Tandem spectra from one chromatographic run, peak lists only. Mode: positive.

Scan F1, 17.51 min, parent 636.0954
{112.0749, 166}
{133.0842, 237}
{184.0707, 647}
{292.1879, 212}
{436.0198, 145}
{459.4557, 144}
{468.3794, 140}
{473.2986, 427}
{536.2687, 288}
{573.0637, 999}

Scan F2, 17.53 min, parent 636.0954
{543.3468, 69}
{573.2165, 85}
{575.2809, 81}
{580.3602, 54}
{591.2913, 52}
{601.1370, 452}
{617.8381, 116}
{618.6271, 586}
{619.2874, 999}
{627.3931, 50}

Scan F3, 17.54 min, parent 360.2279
{119.0840, 925}
{164.1391, 90}
{229.9200, 111}
{240.2648, 206}
{269.9611, 179}
{271.9597, 121}
{295.3090, 65}
{319.8522, 80}
{320.8499, 999}
{330.8444, 195}

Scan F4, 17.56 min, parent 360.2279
{164.1489, 261}
{230.1691, 150}
{238.1307, 144}
{240.2489, 144}
{300.1771, 312}
{315.0424, 632}
{318.1407, 203}
{325.2217, 343}
{342.4220, 594}
{343.2608, 999}

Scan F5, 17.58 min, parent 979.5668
{337.3040, 81}
{478.3385, 707}
{484.4482, 219}
{502.3485, 999}
{553.6916, 54}
{892.5443, 72}
{894.2784, 63}
{918.5868, 82}
{960.9810, 70}
{962.3704, 107}

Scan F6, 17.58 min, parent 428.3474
{98.9830, 999}
{111.0427, 51}
{208.9502, 624}
{318.9177, 144}

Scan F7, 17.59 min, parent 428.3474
{208.9624, 75}
{269.2544, 43}
{287.2740, 54}
{299.1512, 64}
{309.3792, 67}
{318.9319, 999}
{341.1060, 221}
{393.1738, 45}
{410.3397, 155}
{411.4135, 49}

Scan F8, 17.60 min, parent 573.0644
{104.1055, 145}
{109.0633, 999}
{124.9356, 99}
{127.0737, 188}
{167.9773, 238}
{184.0706, 534}
{185.0740, 117}
{185.9875, 148}
{511.2110, 140}
{517.0399, 107}

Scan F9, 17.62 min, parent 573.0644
{184.0533, 139}
{427.3867, 126}
{511.3580, 238}
{512.3611, 100}
{513.2408, 102}
{517.1627, 157}
{551.9412, 88}
{554.3958, 699}
{555.4341, 999}
{556.4473, 166}

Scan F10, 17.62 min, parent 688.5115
{97.0998, 59}
{117.0894, 122}
{131.0683, 58}
{133.0841, 999}
{177.1095, 289}

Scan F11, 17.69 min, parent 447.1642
{259.0589, 62}
{279.0746, 79}
{327.1623, 42}
{335.0571, 158}
{391.0655, 999}

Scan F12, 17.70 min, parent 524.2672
{339.2520, 227}
{463.2163, 999}
{481.2302, 823}
{506.2491, 591}

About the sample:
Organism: Homo sapiens
Mass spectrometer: LTQ Orbitrap Velos
Treatment: pandemic H1N1 influenza virus (Cal04)
Time: 7 h
Strain: Calu-3
Material: cultured lung cells, lipid extract
Extract: MPLEx chloroform/methanol, organic phase (lipids)
Method: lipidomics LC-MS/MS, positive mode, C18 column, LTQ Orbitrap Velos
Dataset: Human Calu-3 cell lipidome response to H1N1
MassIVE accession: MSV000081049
